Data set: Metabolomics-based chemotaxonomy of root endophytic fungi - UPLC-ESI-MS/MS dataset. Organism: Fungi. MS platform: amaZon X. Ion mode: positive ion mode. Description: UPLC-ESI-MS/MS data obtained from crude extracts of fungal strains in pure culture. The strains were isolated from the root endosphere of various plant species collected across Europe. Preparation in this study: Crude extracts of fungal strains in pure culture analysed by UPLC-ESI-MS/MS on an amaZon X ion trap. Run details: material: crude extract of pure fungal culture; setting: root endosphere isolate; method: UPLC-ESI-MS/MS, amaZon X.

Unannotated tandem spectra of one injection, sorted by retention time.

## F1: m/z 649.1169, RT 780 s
319.211|14.0 320.262|5.3 333.143|19.2 335.196|50.4 336.209|9.8 337.218|15.8 349.136|5.9 351.194|36.2 353.199|6.9 447.342|34.8 448.276|7.2 517.210|5.5 535.213|6.9 611.383|20.5 612.346|8.5 613.300|4.9 629.359|100.0 630.291|32.7 630.428|5.1 631.357|24.6 632.364|7.3 647.393|16.0

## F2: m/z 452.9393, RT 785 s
172.198|12.3 184.122|4.5 295.088|10.8 309.137|43.5 310.319|16.2 311.081|10.1 312.368|100.0 313.340|26.6 325.107|30.6 410.174|9.5 411.169|58.9 412.075|5.0 413.177|39.3 431.155|10.4 431.675|11.7 432.186|16.1 433.074|10.8 433.306|13.5 434.082|16.1 435.337|8.1 447.698|4.5 450.889|5.6

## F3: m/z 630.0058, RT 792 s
317.206|44.6 318.225|6.0 319.234|14.9 321.236|4.6 331.134|4.3 333.181|15.8 334.159|4.4 335.184|100.0 336.148|13.5 337.282|5.3 349.053|4.9 351.145|5.2 353.155|3.3 489.265|21.4 490.201|3.4 585.416|4.6 593.283|4.6 610.397|3.7 611.336|22.2 612.330|12.4 613.403|85.8 614.436|7.5

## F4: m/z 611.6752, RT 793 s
222.057|6.0 259.064|7.8 261.056|7.4 275.152|9.1 276.160|11.7 302.981|6.5 315.167|18.3 316.135|11.1 317.186|21.9 318.120|14.1 319.169|9.6 320.105|5.7 331.177|6.3 333.135|8.1 335.167|19.7 463.241|6.0 501.302|11.4 592.257|8.2 592.447|5.7 593.313|100.0 594.350|32.2 595.353|27.1

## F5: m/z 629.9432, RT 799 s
317.167|44.2 318.240|10.3 319.171|8.5 333.180|29.4 334.163|4.9 335.201|100.0 336.148|9.4 337.195|8.6 349.170|39.5 350.143|9.9 351.154|28.5 352.093|5.6 353.195|11.3 489.301|27.9 490.322|8.7 504.233|4.2 517.204|5.7 529.284|12.6 610.354|11.4 611.374|62.5 612.381|27.4 613.357|48.1

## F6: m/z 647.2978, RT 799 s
267.080|11.4 319.219|12.7 333.199|21.7 335.200|61.5 336.225|11.4 347.176|13.0 349.223|47.2 350.122|12.0 351.166|36.9 352.208|8.7 353.291|11.2 365.144|21.1 367.183|13.0 447.325|76.6 448.311|19.1 475.271|8.9 527.333|38.3 528.359|12.7 627.331|39.1 628.377|18.4 629.371|100.0 630.340|31.2

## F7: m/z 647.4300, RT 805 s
319.210|8.7 333.246|6.7 334.240|5.9 335.177|66.7 336.189|10.4 337.258|9.7 349.197|9.2 351.175|28.9 352.213|5.9 445.230|6.4 447.330|79.7 448.363|10.6 491.285|9.8 527.363|100.0 528.363|34.1 567.335|10.1 611.413|5.8 627.285|18.3 628.358|12.0 629.341|56.2 630.336|18.8 631.396|5.8

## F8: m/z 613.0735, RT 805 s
255.114|11.8 271.166|8.8 297.126|6.3 313.158|52.1 314.129|9.3 317.202|47.5 318.115|8.5 319.093|10.2 331.129|13.6 333.165|35.5 334.047|6.4 335.127|70.1 336.121|10.6 499.339|6.9 501.224|8.5 567.327|9.7 576.395|6.9 593.357|100.0 594.352|44.9 595.367|93.2 596.285|42.2 611.365|12.8

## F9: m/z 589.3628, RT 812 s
277.230|11.3 291.144|6.0 293.108|13.0 295.174|8.3 317.190|5.5 319.225|5.6 349.160|4.1 386.284|4.2 459.256|5.6 473.322|4.6 523.242|4.4 542.442|4.5 551.461|9.9 552.296|5.7 553.349|10.8 554.422|5.4 569.342|18.9 570.340|17.7 571.387|39.2 572.309|16.8 573.346|16.1 587.392|100.0

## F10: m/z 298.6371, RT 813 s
109.095|4.7 123.081|4.9 157.079|5.4 173.124|4.4 179.085|5.6 186.115|6.8 188.020|8.9 199.211|7.3 200.240|5.9 201.118|4.4 225.117|5.0 229.179|13.4 239.144|8.9 241.133|13.4 243.097|14.3 256.059|4.4 261.189|15.8 277.055|6.4 278.218|5.4 279.193|100.0 280.180|13.9 281.187|7.1

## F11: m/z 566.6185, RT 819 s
240.955|2.6 255.016|3.4 267.235|2.7 341.280|72.1 342.320|20.1 343.312|4.2 385.741|6.1 386.230|7.1 387.207|100.0 387.715|32.3 388.209|39.7 388.734|12.4 389.261|6.6 415.142|5.8 416.122|3.2 417.143|2.9 437.324|2.3 489.215|3.2 507.254|5.9 509.292|4.5

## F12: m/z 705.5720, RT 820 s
333.164|27.3 391.207|30.7 502.329|56.7 515.215|28.9 529.403|27.1 573.363|33.2 575.195|35.1 585.238|40.1 615.337|87.6 617.463|28.9 620.331|26.2 631.429|36.8 633.325|27.3 667.405|100.0 668.381|41.8 669.446|87.5 670.384|27.2 671.321|25.4 685.341|95.2 686.329|61.7 687.383|57.2 688.534|41.9
